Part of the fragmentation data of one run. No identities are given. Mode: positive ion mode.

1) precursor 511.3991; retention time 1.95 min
184.0732 <1.000>, 493.3506 <0.586>, 185.0760 <0.286>, 104.1076 <0.217>, 124.9995 <0.063>, 105.1103 <0.060>, 328.2931 <0.057>, 509.7312 <0.050>, 86.0971 <0.043>, 434.2782 <0.033>, 258.1108 <0.021>, 166.0626 <0.021>

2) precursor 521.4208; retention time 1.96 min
521.4186 <1.000>, 503.4126 <0.928>, 465.1803 <0.278>, 485.3941 <0.212>, 467.3863 <0.195>, 401.1997 <0.187>, 476.2968 <0.155>, 510.3513 <0.143>, 184.0701 <0.100>, 104.1091 <0.099>, 391.3582 <0.098>, 405.3700 <0.097>, 492.3471 <0.086>, 279.2292 <0.071>, 519.6865 <0.066>, 461.2101 <0.060>, 477.2189 <0.051>, 397.3225 <0.048>, 419.3933 <0.048>, 389.3265 <0.046>, 493.3554 <0.043>, 473.2866 <0.038>

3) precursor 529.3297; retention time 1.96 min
529.3292 <1.000>, 492.3469 <0.156>, 104.1076 <0.088>, 499.7947 <0.057>, 327.2904 <0.042>, 445.2101 <0.042>, 309.2029 <0.025>, 492.2697 <0.021>, 162.9477 <0.020>, 433.2072 <0.018>, 184.0729 <0.017>, 473.1347 <0.017>, 240.1001 <0.016>, 493.3559 <0.012>, 336.6523 <0.012>, 490.7854 <0.011>, 492.2880 <0.008>, 163.0128 <0.008>, 346.9606 <0.008>, 500.2896 <0.007>, 527.6574 <0.007>, 527.6417 <0.007>

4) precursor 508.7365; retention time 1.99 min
184.0709 <1.000>, 125.0043 <0.824>, 104.1050 <0.470>

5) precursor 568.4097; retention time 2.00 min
510.3553 <1.000>, 568.4091 <0.127>, 184.0723 <0.100>, 492.3397 <0.067>

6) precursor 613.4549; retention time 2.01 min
613.4523 <1.000>, 578.4855 <0.320>, 596.5031 <0.172>, 560.4754 <0.098>, 596.4832 <0.086>, 560.4989 <0.073>, 104.1077 <0.057>, 392.3612 <0.039>, 376.3574 <0.038>, 591.1752 <0.028>, 542.4479 <0.026>, 533.3424 <0.026>, 429.2356 <0.023>, 356.0738 <0.021>, 317.2334 <0.020>, 464.3789 <0.018>, 596.5306 <0.017>, 391.3588 <0.017>, 185.1088 <0.015>, 279.2245 <0.014>, 149.1286 <0.014>, 551.8407 <0.013>

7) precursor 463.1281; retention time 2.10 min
281.0540 <1.000>, 223.0642 <0.549>, 446.1260 <0.537>, 207.0314 <0.450>, 297.0806 <0.408>, 430.0887 <0.357>, 355.0752 <0.354>, 342.0190 <0.336>, 371.1007 <0.271>, 341.0162 <0.246>, 267.0008 <0.195>, 445.1267 <0.190>, 403.1731 <0.169>, 380.2291 <0.126>, 345.2173 <0.124>, 265.0175 <0.115>, 429.0849 <0.113>, 445.3828 <0.099>, 149.0458 <0.096>, 297.1051 <0.081>, 445.3482 <0.078>, 73.0498 <0.057>

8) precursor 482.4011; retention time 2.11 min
283.0498 <1.000>, 465.3780 <0.844>, 465.1368 <0.511>, 223.0656 <0.497>, 281.0486 <0.415>, 225.0609 <0.383>, 209.0310 <0.368>, 299.0762 <0.316>, 357.0688 <0.312>, 207.0308 <0.285>, 224.0631 <0.247>, 373.1017 <0.243>, 297.0828 <0.225>, 447.1190 <0.179>, 283.1841 <0.172>, 149.0423 <0.130>, 447.1550 <0.124>, 104.1067 <0.121>, 133.0856 <0.120>, 357.0833 <0.115>, 464.3005 <0.112>, 371.1007 <0.101>

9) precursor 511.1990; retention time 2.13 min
511.2010 <1.000>, 455.1387 <0.871>, 184.0735 <0.492>, 493.3506 <0.269>, 185.0743 <0.105>, 104.1066 <0.084>, 125.0024 <0.029>, 328.3022 <0.027>, 86.0966 <0.021>, 105.1086 <0.021>, 493.4001 <0.019>

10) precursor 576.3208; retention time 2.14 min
576.3252 <1.000>, 88.1132 <0.295>, 558.4611 <0.052>, 456.1688 <0.035>, 412.1714 <0.030>, 516.2257 <0.018>, 559.3985 <0.012>, 475.2967 <0.010>, 540.4368 <0.009>, 516.1815 <0.008>, 574.4816 <0.007>, 446.3577 <0.007>, 411.1645 <0.007>, 324.2790 <0.006>, 433.1600 <0.006>

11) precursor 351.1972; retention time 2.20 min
310.1695 <1.000>, 351.1968 <0.277>, 308.1545 <0.217>, 182.0898 <0.073>, 196.1502 <0.060>, 209.1679 <0.047>, 309.1806 <0.038>, 127.0846 <0.036>, 222.1575 <0.032>

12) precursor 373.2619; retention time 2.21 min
295.1949 <1.000>, 338.2742 <0.292>, 264.2375 <0.226>, 356.1163 <0.207>, 246.2268 <0.154>, 263.2336 <0.091>, 356.2933 <0.088>, 284.2625 <0.084>, 355.2171 <0.079>, 176.1513 <0.074>, 271.9522 <0.069>, 134.0995 <0.065>, 119.0869 <0.061>, 163.1465 <0.060>, 150.1388 <0.057>, 356.2100 <0.035>, 355.2082 <0.035>, 149.1262 <0.034>, 332.2060 <0.034>, 123.1175 <0.031>, 95.0861 <0.027>

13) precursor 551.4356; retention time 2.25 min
551.4388 <1.000>, 295.1956 <0.847>, 313.2017 <0.077>, 533.4442 <0.026>, 184.0752 <0.026>

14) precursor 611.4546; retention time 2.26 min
551.4392 <1.000>, 594.4814 <0.838>, 576.4671 <0.794>, 295.1972 <0.692>, 611.4629 <0.512>, 558.4690 <0.287>, 524.3752 <0.287>, 558.4431 <0.133>, 279.2245 <0.103>, 404.3715 <0.102>, 355.0704 <0.096>, 593.4680 <0.078>, 404.3485 <0.074>, 540.4459 <0.074>, 279.2394 <0.069>, 184.0708 <0.061>, 356.0729 <0.054>, 135.1174 <0.052>, 391.3619 <0.051>, 355.0979 <0.048>, 576.5072 <0.046>, 524.3483 <0.044>

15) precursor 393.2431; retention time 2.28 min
393.2421 <1.000>, 376.2575 <0.267>, 149.0246 <0.172>, 311.1724 <0.153>, 310.1445 <0.077>, 150.0276 <0.068>, 309.1601 <0.056>, 151.0279 <0.052>, 292.1974 <0.045>, 333.2198 <0.037>, 250.1383 <0.034>, 375.3314 <0.034>, 313.2794 <0.031>, 311.1862 <0.031>, 375.3082 <0.028>, 239.1471 <0.027>, 150.0206 <0.027>, 333.2013 <0.026>, 165.1247 <0.022>, 272.9305 <0.022>, 272.9497 <0.022>, 151.0117 <0.021>

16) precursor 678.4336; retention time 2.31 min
678.4357 <1.000>, 184.0730 <0.207>, 618.1767 <0.115>, 618.1967 <0.047>, 660.4296 <0.030>, 618.4180 <0.027>, 562.2990 <0.013>, 618.5023 <0.010>, 617.2217 <0.010>, 616.1631 <0.010>, 524.3755 <0.009>, 506.3047 <0.009>, 487.2788 <0.009>, 124.9968 <0.008>, 618.3040 <0.007>, 618.4584 <0.007>

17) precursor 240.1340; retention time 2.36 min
240.1345 <1.000>, 127.0879 <0.623>, 85.0412 <0.439>, 198.0905 <0.137>, 149.0231 <0.118>, 156.0685 <0.092>, 198.1321 <0.087>, 223.1023 <0.073>, 114.0312 <0.053>, 181.1009 <0.044>, 77.0437 <0.043>, 198.1093 <0.035>, 129.0670 <0.028>, 127.8560 <0.028>, 127.1102 <0.028>, 223.1750 <0.024>, 164.0801 <0.021>, 157.9941 <0.021>, 106.0425 <0.017>, 84.0892 <0.015>

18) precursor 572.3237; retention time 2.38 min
572.3168 <1.000>, 554.3410 <0.883>, 546.3397 <0.732>, 104.1052 <0.617>, 513.2919 <0.592>, 554.3212 <0.461>, 562.3223 <0.434>, 546.3895 <0.305>, 459.2181 <0.224>, 554.3696 <0.185>, 546.3994 <0.183>, 487.2686 <0.173>, 262.0869 <0.169>, 555.3687 <0.123>, 554.8234 <0.123>, 524.3706 <0.120>, 487.2944 <0.058>

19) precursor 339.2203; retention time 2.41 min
321.2113 <1.000>, 114.9575 <0.057>, 171.1129 <0.037>, 158.9993 <0.036>, 219.0562 <0.032>, 279.2280 <0.030>, 84.0804 <0.023>

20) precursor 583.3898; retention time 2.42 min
219.1740 <1.000>, 583.3900 <0.664>, 525.3754 <0.558>, 442.2696 <0.156>, 524.3767 <0.067>, 441.7679 <0.062>, 184.0743 <0.057>, 300.1306 <0.035>, 185.0779 <0.032>, 104.1073 <0.029>, 203.1447 <0.027>, 390.7199 <0.025>, 463.2975 <0.021>

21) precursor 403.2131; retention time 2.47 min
403.2146 <1.000>, 321.2091 <0.367>, 343.2010 <0.067>, 339.2192 <0.025>, 149.1311 <0.015>, 361.1955 <0.015>, 298.9865 <0.010>, 367.3594 <0.009>, 362.2419 <0.009>, 345.2041 <0.008>, 343.2296 <0.007>

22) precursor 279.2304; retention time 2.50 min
149.0223 <1.000>, 98.9750 <0.903>, 201.0459 <0.482>, 159.0323 <0.478>, 158.9948 <0.375>, 279.2332 <0.313>, 219.0536 <0.163>, 219.0870 <0.101>, 205.0856 <0.094>, 173.0504 <0.051>, 177.0451 <0.050>, 219.1068 <0.043>, 171.0358 <0.042>, 237.1636 <0.041>, 121.0285 <0.040>, 178.0616 <0.032>, 261.2512 <0.032>, 219.0209 <0.031>, 137.1286 <0.028>, 88.1156 <0.028>, 123.1160 <0.027>, 223.1649 <0.023>

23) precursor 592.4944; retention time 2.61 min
557.4592 <1.000>, 575.4689 <0.967>, 403.3606 <0.255>, 539.4454 <0.168>, 279.2337 <0.092>, 389.3434 <0.075>, 521.4368 <0.063>, 291.2339 <0.048>, 475.3776 <0.045>, 171.1064 <0.029>, 461.3612 <0.027>, 265.2153 <0.026>, 445.3341 <0.024>, 401.3315 <0.021>, 387.3548 <0.020>

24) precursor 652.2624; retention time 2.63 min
184.0708 <1.000>, 635.2810 <0.867>, 635.3226 <0.145>

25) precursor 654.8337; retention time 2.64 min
638.3112 <1.000>, 637.3066 <0.631>, 581.2440 <0.324>, 582.2480 <0.319>, 525.1813 <0.101>, 526.1859 <0.071>, 337.0231 <0.036>, 393.0858 <0.028>

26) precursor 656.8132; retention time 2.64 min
637.3021 <1.000>, 639.3088 <0.517>, 581.2460 <0.340>, 640.3179 <0.256>, 583.2484 <0.216>, 656.8107 <0.206>, 584.2540 <0.101>, 638.3150 <0.091>, 654.3276 <0.073>, 582.2414 <0.073>, 525.1879 <0.067>, 527.1852 <0.056>, 654.3782 <0.023>, 469.1161 <0.023>

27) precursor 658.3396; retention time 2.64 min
641.3226 <1.000>, 585.2588 <0.232>, 658.3361 <0.209>, 584.2504 <0.148>, 639.3130 <0.110>, 638.3082 <0.093>, 529.1976 <0.080>, 582.2631 <0.078>, 637.3081 <0.076>, 640.3204 <0.057>, 583.2505 <0.022>

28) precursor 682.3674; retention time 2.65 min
682.3608 <1.000>, 637.3052 <0.151>, 581.2402 <0.101>, 525.1755 <0.034>, 680.1780 <0.015>, 680.1926 <0.011>

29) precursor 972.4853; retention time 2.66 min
637.3065 <1.000>, 654.3341 <0.344>, 972.4865 <0.203>, 581.2408 <0.184>, 638.3092 <0.076>, 525.1833 <0.023>, 655.3317 <0.021>

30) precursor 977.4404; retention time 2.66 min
659.2895 <1.000>, 977.4385 <0.786>, 660.2894 <0.068>, 637.3004 <0.029>

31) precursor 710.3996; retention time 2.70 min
710.3953 <1.000>, 637.3046 <0.233>, 581.2414 <0.114>, 74.0985 <0.075>, 650.4309 <0.021>, 295.1863 <0.019>, 650.1277 <0.017>, 525.1885 <0.016>, 469.1238 <0.014>, 650.2933 <0.014>, 429.2589 <0.011>, 692.1677 <0.010>, 429.2403 <0.008>, 525.1697 <0.006>, 74.0645 <0.006>

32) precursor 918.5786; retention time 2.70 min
637.3041 <1.000>, 918.5790 <0.732>, 581.2443 <0.262>, 525.1868 <0.038>, 282.2793 <0.024>

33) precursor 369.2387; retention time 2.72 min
369.2407 <1.000>, 309.2128 <0.558>, 295.1962 <0.105>, 88.1152 <0.072>, 352.2419 <0.072>, 309.0195 <0.047>, 183.1102 <0.047>, 155.0807 <0.043>, 197.1270 <0.032>, 352.1947 <0.029>, 127.0870 <0.022>, 325.2113 <0.021>

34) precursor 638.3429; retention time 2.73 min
582.2479 <1.000>, 526.1823 <0.264>, 581.2439 <0.130>, 525.1832 <0.093>, 337.0243 <0.066>, 393.0874 <0.054>, 394.0909 <0.043>, 470.1169 <0.041>, 338.0288 <0.034>, 469.1176 <0.026>

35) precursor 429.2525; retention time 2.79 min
429.2513 <1.000>, 295.1941 <0.984>, 369.2295 <0.148>, 383.3297 <0.075>, 309.2086 <0.073>, 412.3203 <0.052>, 341.0186 <0.031>, 411.3293 <0.031>, 313.2004 <0.023>, 350.8814 <0.022>, 383.3434 <0.022>

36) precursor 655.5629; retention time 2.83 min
638.3098 <1.000>, 582.2447 <0.339>, 655.5567 <0.306>, 526.1762 <0.065>, 581.2413 <0.038>, 59.0631 <0.035>, 444.3491 <0.025>

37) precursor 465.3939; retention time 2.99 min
465.3929 <1.000>, 405.2299 <0.370>, 323.2261 <0.101>, 430.0947 <0.093>, 345.0117 <0.047>, 430.3494 <0.042>, 405.3033 <0.041>, 224.0581 <0.040>, 432.0810 <0.038>, 447.3863 <0.032>, 344.0148 <0.029>, 447.3645 <0.029>, 448.1223 <0.025>, 343.0168 <0.021>, 448.1488 <0.018>, 448.3443 <0.014>, 448.3595 <0.014>, 448.0963 <0.014>, 429.3647 <0.014>, 419.3867 <0.014>, 415.3526 <0.014>, 406.2271 <0.014>

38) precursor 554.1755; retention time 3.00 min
371.1006 <1.000>, 355.0699 <0.671>, 223.0625 <0.228>, 554.1760 <0.227>, 281.0501 <0.215>, 266.9985 <0.190>, 207.0314 <0.085>, 537.1531 <0.079>, 519.1348 <0.058>, 297.0809 <0.044>, 341.0176 <0.032>, 537.4362 <0.030>, 445.1168 <0.027>, 429.0909 <0.021>, 73.0487 <0.020>

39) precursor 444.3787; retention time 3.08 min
324.2287 <1.000>, 323.2265 <0.380>, 444.3762 <0.181>, 384.2502 <0.172>, 310.2129 <0.161>, 384.2862 <0.088>, 381.3737 <0.064>, 59.0620 <0.056>, 309.2065 <0.053>, 185.1164 <0.048>, 427.3239 <0.038>, 363.3606 <0.035>, 315.1681 <0.033>, 427.3743 <0.029>, 311.2909 <0.028>, 427.3017 <0.026>, 342.2397 <0.025>

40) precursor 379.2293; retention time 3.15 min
338.2013 <1.000>, 296.1710 <0.104>, 361.3155 <0.092>, 250.1846 <0.077>, 123.1164 <0.054>, 338.2315 <0.045>, 336.1671 <0.022>

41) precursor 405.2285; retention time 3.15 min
405.2271 <1.000>, 323.2242 <0.389>, 345.2094 <0.079>, 327.2855 <0.058>, 341.2303 <0.044>, 323.2482 <0.029>, 265.2154 <0.026>, 253.2536 <0.025>, 364.2592 <0.020>, 345.3133 <0.020>, 249.2589 <0.017>, 59.0638 <0.016>, 95.0841 <0.016>, 57.0724 <0.012>, 377.2838 <0.010>, 358.2861 <0.010>, 81.0735 <0.010>

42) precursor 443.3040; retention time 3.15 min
323.2254 <1.000>, 309.2097 <0.279>, 383.2492 <0.234>, 341.2341 <0.022>

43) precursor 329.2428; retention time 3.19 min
329.2435 <1.000>, 98.9845 <0.444>, 252.9989 <0.218>, 174.9914 <0.209>, 176.9863 <0.116>, 251.0002 <0.067>, 312.3346 <0.020>, 269.1944 <0.016>, 100.9913 <0.016>, 100.0842 <0.015>, 312.1792 <0.013>, 255.2529 <0.012>, 251.0215 <0.012>, 250.9844 <0.012>, 157.0716 <0.009>, 80.9758 <0.009>

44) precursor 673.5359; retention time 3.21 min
329.2404 <1.000>, 673.5363 <0.541>, 367.2787 <0.173>, 613.4937 <0.153>, 389.2606 <0.080>, 671.3839 <0.028>

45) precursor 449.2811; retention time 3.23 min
367.2850 <1.000>, 389.2592 <0.447>, 431.3526 <0.250>, 59.0638 <0.086>, 356.0743 <0.084>, 307.2574 <0.059>, 367.3159 <0.057>, 393.0701 <0.041>, 315.2259 <0.040>, 359.2521 <0.032>, 137.0182 <0.026>, 84.0815 <0.026>, 104.9913 <0.025>, 432.3326 <0.023>, 372.1033 <0.022>, 348.1895 <0.021>

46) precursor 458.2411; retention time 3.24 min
458.2433 <1.000>, 324.1862 <0.920>, 338.2048 <0.366>, 327.2904 <0.254>, 205.9956 <0.236>, 327.3128 <0.172>, 398.2302 <0.135>, 398.2137 <0.117>, 324.2125 <0.099>, 441.4160 <0.092>, 440.2594 <0.092>, 375.1773 <0.085>, 336.1874 <0.080>, 440.2173 <0.069>, 440.2321 <0.046>, 398.1957 <0.044>, 157.9754 <0.041>, 88.1145 <0.041>, 180.9755 <0.029>, 145.9811 <0.026>, 441.3730 <0.023>, 393.0456 <0.022>

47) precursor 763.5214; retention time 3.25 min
727.5491 <1.000>, 653.5035 <0.842>, 309.1981 <0.760>, 703.4822 <0.655>, 653.5208 <0.474>, 727.5267 <0.333>, 635.4760 <0.156>, 401.2618 <0.124>, 184.1575 <0.084>

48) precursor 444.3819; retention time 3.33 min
444.3805 <1.000>, 59.0632 <0.371>, 324.2223 <0.273>, 427.3587 <0.170>, 427.3006 <0.157>, 427.2581 <0.131>, 427.3856 <0.127>, 384.2532 <0.118>, 185.1150 <0.110>, 310.2053 <0.109>, 384.2708 <0.078>, 409.3793 <0.077>, 361.2098 <0.072>, 315.1898 <0.059>, 325.3015 <0.057>, 419.2668 <0.052>, 217.9666 <0.051>, 315.2587 <0.045>, 309.2102 <0.042>, 133.0829 <0.036>, 365.3582 <0.036>, 204.1367 <0.036>

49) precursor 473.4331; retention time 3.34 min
413.2681 <1.000>, 88.1127 <0.522>, 413.2426 <0.152>, 353.2220 <0.120>, 353.2438 <0.120>, 390.2141 <0.087>, 313.2713 <0.078>, 279.0133 <0.074>, 438.3692 <0.058>, 420.3927 <0.057>, 163.1057 <0.042>, 307.2103 <0.039>, 386.1803 <0.022>, 353.1513 <0.021>

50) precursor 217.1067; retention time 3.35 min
217.1095 <1.000>, 98.9727 <0.495>, 173.0734 <0.257>, 157.0364 <0.147>, 173.0845 <0.103>, 157.0214 <0.098>, 98.9806 <0.097>, 98.9891 <0.097>, 55.0555 <0.087>, 101.0702 <0.079>, 155.0792 <0.049>, 129.0877 <0.044>

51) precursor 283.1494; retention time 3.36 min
114.9626 <1.000>, 283.1519 <0.564>, 171.0263 <0.541>, 163.0304 <0.216>, 102.9693 <0.178>, 227.0863 <0.166>, 96.9475 <0.140>, 140.0294 <0.139>, 223.1357 <0.108>, 135.1179 <0.105>, 181.0655 <0.097>, 265.1790 <0.089>, 157.0974 <0.079>, 161.1308 <0.077>, 241.1185 <0.070>, 223.0671 <0.054>, 223.0018 <0.054>, 57.0738 <0.052>, 127.0893 <0.051>, 171.1421 <0.047>, 265.2250 <0.044>, 265.2549 <0.044>

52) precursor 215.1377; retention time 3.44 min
113.9500 <1.000>, 154.9754 <0.726>, 173.1294 <0.693>, 131.0797 <0.291>, 215.1382 <0.241>, 89.0361 <0.148>, 69.9620 <0.114>, 156.0840 <0.096>, 198.1364 <0.092>, 131.9629 <0.088>, 71.9398 <0.060>, 174.0158 <0.058>, 173.0880 <0.058>, 113.9844 <0.047>, 170.9623 <0.043>, 158.0779 <0.041>, 86.0749 <0.030>, 131.9812 <0.025>, 127.0851 <0.025>

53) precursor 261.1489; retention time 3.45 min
98.9750 <1.000>, 141.0041 <0.313>, 139.9989 <0.268>, 99.9786 <0.232>, 226.1447 <0.222>, 159.0353 <0.200>, 220.0575 <0.188>, 98.9872 <0.178>, 201.0658 <0.150>, 158.9975 <0.133>, 202.9526 <0.120>, 160.0422 <0.107>, 99.0159 <0.105>, 200.0524 <0.090>, 159.9717 <0.080>, 140.0153 <0.075>, 141.0377 <0.073>, 99.9979 <0.063>, 159.9976 <0.053>, 99.9676 <0.042>, 200.9718 <0.030>, 140.9555 <0.025>

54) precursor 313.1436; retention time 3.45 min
149.0220 <1.000>, 91.0540 <0.767>, 205.0878 <0.209>, 313.1468 <0.199>, 239.0685 <0.054>, 65.0383 <0.031>, 121.0278 <0.025>, 252.8945 <0.024>, 235.2349 <0.023>, 205.1102 <0.021>

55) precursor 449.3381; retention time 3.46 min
449.3391 <1.000>, 59.0636 <0.628>, 284.9052 <0.079>, 324.1793 <0.042>, 431.0930 <0.024>, 297.2422 <0.020>

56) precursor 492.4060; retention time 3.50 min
102.1275 <1.000>, 492.4044 <0.497>, 475.2941 <0.450>, 363.1715 <0.355>, 419.2332 <0.248>, 307.1094 <0.186>, 149.0248 <0.127>, 251.0451 <0.099>, 60.0845 <0.049>, 100.1127 <0.048>, 391.2802 <0.048>, 411.0949 <0.028>, 369.0122 <0.028>, 475.3415 <0.027>

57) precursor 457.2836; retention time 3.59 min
323.2257 <1.000>, 457.2864 <0.945>, 397.2888 <0.232>, 397.2568 <0.081>, 285.1711 <0.042>, 337.2396 <0.036>, 439.2747 <0.035>, 173.0390 <0.027>, 341.2402 <0.024>, 415.2669 <0.024>

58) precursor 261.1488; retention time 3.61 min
98.9750 <1.000>, 139.9972 <0.309>, 99.9801 <0.302>, 160.0376 <0.263>, 158.9987 <0.231>, 159.0292 <0.219>, 141.0038 <0.197>, 159.9953 <0.191>, 201.0742 <0.145>, 201.0571 <0.126>, 160.0752 <0.124>, 141.0405 <0.112>, 201.0311 <0.096>, 244.1133 <0.094>, 159.0378 <0.076>, 220.0910 <0.062>, 219.1192 <0.056>, 99.0158 <0.053>, 226.1149 <0.045>, 226.1892 <0.045>, 140.9614 <0.045>, 200.9748 <0.043>

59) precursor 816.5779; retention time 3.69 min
816.5753 <1.000>, 798.5630 <0.195>, 184.0731 <0.103>, 458.2852 <0.054>, 457.2857 <0.043>, 780.5480 <0.036>, 756.5726 <0.027>, 323.2282 <0.021>, 324.2317 <0.017>, 664.5223 <0.010>, 682.5295 <0.007>, 756.6154 <0.007>, 185.0725 <0.007>, 682.5525 <0.006>, 704.3583 <0.005>, 813.9782 <0.005>

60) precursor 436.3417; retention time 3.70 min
436.3451 <1.000>, 391.2901 <0.562>, 149.0248 <0.541>, 167.0322 <0.305>, 419.3163 <0.148>, 419.3631 <0.148>, 279.1579 <0.069>, 261.1555 <0.067>, 353.2060 <0.058>, 195.1209 <0.043>, 271.9819 <0.043>, 419.3330 <0.042>, 391.2668 <0.041>, 383.3254 <0.040>, 335.1740 <0.038>, 71.0851 <0.035>, 279.1956 <0.034>, 88.1157 <0.029>, 127.0888 <0.023>

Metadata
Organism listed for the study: Homo sapiens
Study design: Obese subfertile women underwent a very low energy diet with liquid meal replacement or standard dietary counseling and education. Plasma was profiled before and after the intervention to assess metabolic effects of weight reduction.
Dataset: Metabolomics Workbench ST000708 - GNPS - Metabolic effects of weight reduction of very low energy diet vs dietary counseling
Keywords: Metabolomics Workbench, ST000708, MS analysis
